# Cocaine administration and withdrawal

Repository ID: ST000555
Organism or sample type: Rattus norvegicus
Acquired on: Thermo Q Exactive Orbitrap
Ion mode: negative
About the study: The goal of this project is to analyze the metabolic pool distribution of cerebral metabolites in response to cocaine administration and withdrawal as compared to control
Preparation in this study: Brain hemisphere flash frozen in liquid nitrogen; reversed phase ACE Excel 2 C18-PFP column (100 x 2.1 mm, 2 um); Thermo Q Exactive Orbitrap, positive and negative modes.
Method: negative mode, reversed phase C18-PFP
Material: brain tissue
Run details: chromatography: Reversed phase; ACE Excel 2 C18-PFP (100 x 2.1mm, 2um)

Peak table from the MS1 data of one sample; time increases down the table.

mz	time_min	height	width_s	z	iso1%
344.3	4.98	8.2e3	4	-	-
505.9	4.98	6.8e3	3	-	-
602.2	4.98	6.6e3	3	-	-
649.1	4.98	6.5e3	3	-	-
351.2	4.98	6.2e3	5	-	-
434.2	4.98	6.1e3	2	-	-
920.8	4.98	5.3e3	3	-	-
519.3	4.99	2.5e4	2	1	24
277.2	4.99	1.8e4	2	-	-
537.4	4.99	7.5e3	3	-	-
861.2	4.99	6.9e3	5	-	-
350.4	4.99	6.3e3	2	-	-
901.2	4.99	6.1e3	5	-	-
405.3	4.99	5.8e3	4	-	-
584.5	4.99	5.8e3	4	-	-
547.5	4.99	5.6e3	2	-	-
504.7	4.99	5.5e3	2	-	-
931.0	4.99	5.2e3	2	-	-
444.2	5.00	3.6e4	3	-	-
248.2	5.00	3.3e4	2	-	-
510.8	5.00	2.7e4	4	-	-
195.1	5.00	2.6e4	2	-	-
464.3	5.00	2.1e4	2	-	-
757.7	5.00	1.7e4	3	-	-
325.3	5.00	1.6e4	2	-	-
343.4	5.00	1.6e4	3	-	-
899.2	5.00	1.5e4	3	-	-
359.3	5.00	1.3e4	2	-	-
423.3	5.00	1.1e4	2	-	-
467.0	5.00	1.1e4	3	-	-
844.0	5.00	1.1e4	2	-	-
894.2	5.00	1.0e4	4	-	-
916.3	5.00	7.9e3	4	-	-
869.3	5.00	5.8e3	5	-	-
803.4	5.00	2.8e4	2	1	44
877.3	5.00	1.3e4	2	1	89
926.6	5.00	6.9e3	3	-	-
863.0	5.00	6.7e3	3	-	-
832.5	5.01	1.8e4	3	1	39
787.4	5.01	7.2e3	2	-	-
574.4	5.01	6.7e3	7	-	-
437.2	5.01	6.5e3	4	-	-
601.2	5.01	5.5e3	3	-	-
257.2	5.02	3.2e4	2	1	22
239.2	5.02	3.1e4	2	1	16
453.1	5.02	2.9e4	2	1	27
816.5	5.02	2.3e4	2	1	43
217.2	5.02	1.9e4	2	-	-
513.1	5.02	1.8e4	2	-	-
752.9	5.02	1.8e4	1	-	-
943.3	5.02	1.7e4	4	1	29
915.2	5.02	1.5e4	2	-	-
831.5	5.02	1.4e4	2	-	-
505.1	5.02	1.3e4	1	-	-
429.5	5.02	1.1e4	3	-	-
465.3	5.02	9.9e3	4	-	-
794.7	5.02	7.7e3	3	-	-
991.0	5.02	7.1e3	3	-	-
822.9	5.02	7.1e3	3	-	-
903.2	5.02	6.7e3	8	-	-
484.9	5.02	6.3e3	3	-	-
447.2	5.02	3.2e4	2	1	22
313.3	5.02	1.5e4	5	-	-
211.2	5.02	1.5e4	3	-	-
539.1	5.02	1.3e4	3	-	-
531.0	5.02	7.9e3	4	-	-
629.5	5.02	6.9e3	2	-	-
556.4	5.02	6.3e3	2	-	-
700.4	5.02	6.1e3	4	-	-
553.5	5.02	5.7e3	4	-	-
635.3	5.02	5.3e3	2	-	-
535.2	5.02	5.2e3	5	-	-
284.8	5.03	3.7e4	2	-	-
449.3	5.03	2.7e4	2	-	-
271.3	5.03	1.7e4	2	-	-
251.1	5.03	1.2e4	9	-	-
888.0	5.03	9.3e3	4	-	-
512.4	5.03	9.1e3	2	-	-
429.2	5.03	9.1e3	4	-	-
314.3	5.03	6.0e3	4	-	-
564.8	5.03	5.6e3	2	-	-
835.7	5.03	5.3e3	3	-	-
195.0	5.04	2.4e4	2	-	-
341.3	5.04	2.1e4	2	-	-
311.3	5.04	1.3e4	3	-	-
285.2	5.04	1.2e4	4	-	-
511.3	5.04	9.4e3	5	-	-
151.1	5.04	6.9e3	3	-	-
664.2	5.04	6.8e3	2	-	-
914.7	5.04	6.4e3	5	-	-
607.5	5.04	3.0e4	3	1	26
339.3	5.04	1.5e4	2	-	-
326.6	5.04	1.4e4	3	-	-
537.4	5.04	1.0e4	4	-	-
415.1	5.04	8.7e3	6	-	-
433.2	5.04	7.9e3	2	-	-
487.3	5.04	6.6e3	6	-	-
698.6	5.04	6.3e3	3	-	-
509.3	5.04	6.2e3	7	-	-
468.7	5.04	5.5e3	6	-	-
645.3	5.04	5.3e3	2	-	-
392.8	5.05	1.9e4	2	1	21
417.2	5.05	1.3e4	2	-	-
93.0	5.05	1.1e4	65	-	-
386.4	5.05	9.0e3	3	-	-
540.2	5.05	8.9e3	4	-	-
886.3	5.05	8.5e3	6	-	-
871.4	5.05	7.4e3	6	-	-
264.3	5.05	7.0e3	6	-	-
406.4	5.05	6.0e3	3	-	-
911.2	5.05	5.9e3	3	-	-
641.0	5.05	5.4e3	3	-	-
434.3	5.05	5.4e3	8	-	-
230.1	5.06	1.9e4	3	1	21
353.2	5.06	1.7e4	3	-	-
101.0	5.06	1.2e4	9	-	-
206.4	5.06	1.1e4	3	-	-
266.4	5.06	9.5e3	6	-	-
424.3	5.06	8.4e3	3	-	-
418.3	5.06	8.2e3	3	-	-
666.7	5.06	7.8e3	3	-	-
284.3	5.06	7.3e3	9	-	-
911.5	5.06	7.2e3	7	-	-
441.8	5.06	6.9e3	3	-	-
460.3	5.06	6.7e3	3	-	-
358.1	5.06	6.1e3	4	-	-
527.4	5.06	5.7e3	5	-	-
267.2	5.07	3.4e4	2	-	-
413.2	5.07	1.3e4	3	-	-
560.6	5.07	8.3e3	3	-	-
959.1	5.07	8.1e3	3	-	-
990.4	5.07	7.0e3	3	-	-
981.0	5.07	6.9e3	5	-	-
508.2	5.07	6.6e3	4	-	-
378.0	5.07	5.9e3	3	-	-
239.2	5.07	1.8e4	2	-	-
360.9	5.07	1.8e4	1	-	-
396.1	5.07	1.7e4	2	-	-
291.2	5.07	1.7e4	5	-	-
826.7	5.07	1.0e4	3	-	-
149.1	5.07	9.9e3	2	-	-
342.4	5.07	9.2e3	2	-	-
362.3	5.07	7.8e3	3	-	-
596.5	5.07	6.7e3	3	-	-
205.3	5.07	6.7e3	2	-	-
889.4	5.07	5.9e3	5	-	-
730.1	5.07	5.5e3	2	-	-
992.6	5.07	5.3e3	5	1	43
185.1	5.08	2.5e4	7	-	-
525.4	5.08	2.0e4	2	1	48
965.0	5.08	1.2e4	3	-	-
385.3	5.08	1.2e4	4	-	-
547.3	5.08	8.8e3	3	-	-
970.3	5.08	8.4e3	5	-	-
87.1	5.08	8.4e3	13	-	-
943.7	5.08	6.9e3	4	-	-
516.6	5.08	6.4e3	3	-	-
655.2	5.08	6.1e3	2	-	-
913.5	5.08	5.9e3	2	-	-
829.8	5.08	5.8e3	4	-	-
929.7	5.08	5.4e3	4	-	-
731.4	5.08	5.3e3	6	-	-
517.2	5.09	1.8e4	2	1	49
209.1	5.09	1.6e4	3	-	-
792.5	5.09	5.5e3	4	-	-
891.7	5.10	1.1e4	3	-	-
895.1	5.10	1.1e4	4	-	-
367.3	5.10	1.0e4	3	-	-
958.1	5.10	7.5e3	3	-	-
997.9	5.10	7.1e3	3	-	-
674.1	5.10	5.7e3	3	-	-
991.4	5.10	5.3e3	6	-	-
265.1	5.11	3.3e4	2	-	-
932.1	5.11	3.1e4	3	1	50
184.1	5.11	1.5e4	12	-	-
869.9	5.11	1.2e4	3	-	-
412.4	5.11	1.1e4	4	-	-
930.7	5.11	9.3e3	3	-	-
950.3	5.11	8.8e3	3	-	-
905.5	5.11	8.0e3	6	-	-
983.7	5.11	7.6e3	3	-	-
486.7	5.11	5.5e3	3	-	-
953.3	5.11	1.2e4	6	-	-
942.7	5.11	9.1e3	3	-	-
499.4	5.11	7.4e3	3	-	-
426.3	5.11	6.9e3	3	-	-
609.2	5.11	5.3e3	4	-	-
301.1	5.12	2.6e4	3	-	-
463.2	5.12	2.4e4	2	-	-
900.3	5.12	2.2e4	2	-	-
769.7	5.12	1.5e4	3	-	-
912.7	5.12	1.2e4	3	-	-
349.3	5.12	1.1e4	3	-	-
432.3	5.12	7.2e3	2	-	-
973.5	5.12	7.0e3	3	-	-
428.2	5.12	6.8e3	3	-	-
945.4	5.12	5.8e3	2	-	-
329.3	5.13	2.9e4	2	-	-
288.2	5.13	1.6e4	2	-	-
233.2	5.13	1.3e4	4	-	-
410.2	5.13	1.3e4	4	-	-
986.0	5.13	1.1e4	6	-	-
907.0	5.13	1.1e4	3	-	-
703.3	5.13	9.7e3	2	-	-
933.8	5.13	8.5e3	3	-	-
414.3	5.13	7.5e3	7	-	-
764.4	5.13	6.8e3	6	-	-
356.5	5.13	6.7e3	9	-	-
559.4	5.13	6.4e3	4	-	-
804.5	5.13	6.3e3	3	-	-
462.3	5.13	6.0e3	6	-	-
904.2	5.13	5.7e3	6	-	-
498.3	5.13	2.0e4	2	-	-
337.3	5.13	1.8e4	3	-	-
285.3	5.13	1.8e4	2	-	-
229.0	5.13	1.5e4	5	-	-
828.3	5.13	9.9e3	2	-	-
725.0	5.13	9.4e3	2	-	-
302.2	5.13	9.1e3	2	-	-
492.9	5.13	8.5e3	2	-	-
437.2	5.13	8.4e3	3	-	-
558.5	5.13	6.2e3	5	-	-
632.8	5.13	6.1e3	4	-	-
673.5	5.13	6.1e3	4	-	-
290.2	5.14	3.2e4	2	-	-
679.3	5.14	2.1e4	2	-	-
479.4	5.14	1.3e4	2	1	41
430.3	5.14	1.3e4	5	-	-
113.0	5.14	1.1e4	16	-	-
612.5	5.14	1.1e4	2	1	59
951.3	5.14	8.3e3	2	-	-
910.6	5.14	7.3e3	4	-	-
717.5	5.14	6.9e3	6	-	-
786.0	5.14	6.6e3	4	-	-
949.6	5.14	6.0e3	5	-	-
600.5	5.14	5.2e3	3	-	-
448.4	5.15	3.1e4	2	-	-
408.3	5.15	1.4e4	3	-	-
563.3	5.15	1.3e4	2	-	-
944.4	5.15	1.2e4	3	-	-
409.4	5.15	1.1e4	3	-	-
882.5	5.15	1.0e4	3	-	-
942.0	5.15	8.7e3	4	-	-
564.5	5.15	8.5e3	4	-	-
425.2	5.15	6.1e3	4	-	-
267.3	5.15	2.9e4	2	-	-
402.3	5.15	2.6e4	2	-	-
864.1	5.15	1.6e4	4	-	-
919.9	5.15	1.0e4	3	-	-
831.1	5.15	1.0e4	3	-	-
700.7	5.15	1.0e4	3	-	-
382.3	5.15	9.1e3	2	-	-
979.0	5.15	7.6e3	2	-	-
460.3	5.15	6.8e3	3	-	-
928.1	5.15	6.3e3	4	-	-
475.2	5.16	2.0e4	1	1	35
495.3	5.16	1.9e4	3	-	-
421.3	5.16	1.2e4	2	-	-
812.3	5.16	1.1e4	2	-	-
433.3	5.16	1.0e4	2	-	-
389.3	5.16	8.8e3	8	-	-
95.0	5.16	8.3e3	8	-	-
761.6	5.16	6.6e3	8	-	-
385.2	5.17	3.1e4	2	-	-
431.3	5.17	2.2e4	2	-	-
512.3	5.17	2.0e4	1	-	-
399.3	5.17	1.9e4	2	-	-
892.2	5.17	1.9e4	2	-	-
894.5	5.17	1.6e4	1	-	-
877.3	5.17	1.4e4	4	-	-
701.2	5.17	1.4e4	5	-	-
997.1	5.17	1.4e4	1	1	54
513.2	5.17	1.3e4	4	-	-
741.3	5.17	1.2e4	2	1	49
702.4	5.17	1.1e4	4	-	-
837.1	5.17	1.0e4	2	-	-
423.3	5.17	9.9e3	4	-	-
777.5	5.17	9.6e3	3	-	-
624.2	5.17	9.5e3	1	-	-
504.1	5.17	9.5e3	3	-	-
750.9	5.17	9.2e3	4	-	-
793.5	5.17	9.1e3	6	-	-
910.1	5.17	9.1e3	4	-	-
676.3	5.17	9.0e3	3	-	-
796.7	5.17	8.9e3	2	-	-
245.1	5.17	8.8e3	3	-	-
731.5	5.17	6.5e3	3	-	-
518.4	5.17	5.9e3	4	-	-
342.4	5.17	5.8e3	6	-	-
510.2	5.17	5.4e3	2	-	-
674.4	5.17	5.4e3	2	-	-
699.2	5.17	5.3e3	7	-	-
428.8	5.17	3.6e4	2	-	-
749.5	5.17	1.7e4	2	1	29
279.3	5.17	1.4e4	2	-	-
770.7	5.17	1.3e4	2	-	-
203.2	5.17	1.3e4	2	-	-
727.0	5.17	1.2e4	5	-	-
835.7	5.17	1.2e4	3	-	-
706.3	5.17	9.5e3	2	-	-
340.2	5.17	9.2e3	2	-	-
484.5	5.17	7.6e3	4	-	-
939.3	5.17	6.6e3	5	-	-
935.6	5.17	6.5e3	5	-	-
746.2	5.17	6.4e3	9	-	-
795.6	5.17	5.7e3	3	-	-
235.2	5.18	2.2e4	3	-	-
264.3	5.18	1.2e4	2	-	-
384.4	5.18	1.1e4	4	-	-
444.3	5.18	8.9e3	2	-	-
507.2	5.18	7.7e3	4	-	-
987.9	5.18	7.7e3	5	-	-
530.5	5.18	7.1e3	3	-	-
996.1	5.18	6.8e3	3	-	-
667.4	5.18	6.7e3	9	-	-
414.2	5.18	5.4e3	3	-	-
263.2	5.18	3.2e4	2	-	-
818.7	5.18	1.8e4	4	-	-
427.8	5.18	1.7e4	2	-	-
965.2	5.18	1.6e4	2	-	-
869.3	5.18	1.6e4	2	-	-
384.2	5.18	1.6e4	3	-	-
427.2	5.18	1.2e4	3	-	-
289.3	5.18	1.2e4	3	-	-
489.6	5.18	9.7e3	3	-	-
751.7	5.18	8.2e3	2	-	-
925.2	5.18	7.9e3	4	-	-
705.3	5.18	7.9e3	3	-	-
768.1	5.18	7.4e3	4	-	-
169.1	5.18	7.1e3	6	-	-
881.5	5.18	6.5e3	2	-	-
324.2	5.18	5.3e3	2	-	-
417.2	5.19	2.0e4	3	-	-
321.4	5.19	1.6e4	8	-	-
907.3	5.19	1.4e4	4	-	-
370.2	5.19	1.3e4	3	-	-
980.8	5.19	1.0e4	2	-	-
811.5	5.19	9.5e3	4	-	-
752.6	5.19	8.1e3	3	-	-
912.0	5.19	7.8e3	2	1	79
443.4	5.19	7.6e3	6	-	-
843.7	5.19	7.5e3	3	-	-
590.4	5.19	7.4e3	2	-	-
322.3	5.19	7.4e3	7	-	-
306.2	5.19	7.2e3	8	-	-
878.9	5.19	7.2e3	3	-	-
688.5	5.19	6.2e3	5	-	-
856.3	5.20	3.2e4	3	-	-
267.3	5.20	2.4e4	2	-	-
287.2	5.20	2.3e4	3	-	-
896.3	5.20	1.6e4	4	-	-
954.1	5.20	1.5e4	4	-	-
930.4	5.20	1.1e4	6	-	-
268.4	5.20	1.1e4	4	-	-
672.6	5.20	9.0e3	4	-	-
483.3	5.20	7.7e3	2	-	-
453.2	5.20	7.6e3	3	-	-
195.2	5.20	7.5e3	2	-	-
473.2	5.20	6.4e3	6	-	-
786.0	5.20	6.4e3	2	-	-
416.0	5.20	6.4e3	3	-	-
971.8	5.20	6.3e3	4	-	-
968.9	5.20	6.2e3	3	-	-
387.0	5.21	3.1e4	2	-	-
904.4	5.21	1.9e4	6	-	-
903.3	5.21	1.6e4	1	-	-
393.2	5.21	1.1e4	7	-	-
840.8	5.21	1.0e4	3	1	85
759.6	5.21	9.8e3	2	-	-
219.3	5.21	8.5e3	6	-	-
728.7	5.21	8.4e3	4	-	-
410.3	5.21	7.3e3	6	-	-
198.3	5.21	6.9e3	2	-	-
277.2	5.21	3.1e4	2	-	-
957.7	5.21	2.6e4	6	-	-
461.3	5.21	2.0e4	3	1	31
785.4	5.21	1.2e4	4	-	-
980.0	5.21	1.2e4	5	-	-
584.3	5.21	1.0e4	2	-	-
806.3	5.21	8.8e3	7	-	-
745.2	5.21	8.5e3	7	-	-
713.3	5.21	7.2e3	3	-	-
948.4	5.21	5.6e3	3	-	-
491.3	5.21	5.4e3	9	-	-
992.7	5.21	5.3e3	3	-	-
135.0	5.21	5.2e3	4	-	-
886.5	5.22	2.8e4	8	-	-
913.6	5.22	2.5e4	5	-	-
891.4	5.22	2.4e4	9	-	-
403.2	5.22	2.1e4	2	-	-
371.1	5.22	1.9e4	2	-	-
262.2	5.22	1.9e4	3	-	-
957.0	5.22	1.8e4	5	-	-
955.0	5.22	1.3e4	5	1	75
665.2	5.22	1.2e4	3	-	-
243.2	5.22	1.2e4	2	-	-
916.2	5.22	1.1e4	8	-	-
830.5	5.22	1.1e4	5	-	-
669.6	5.22	1.0e4	3	-	-
419.2	5.22	9.7e3	2	-	-
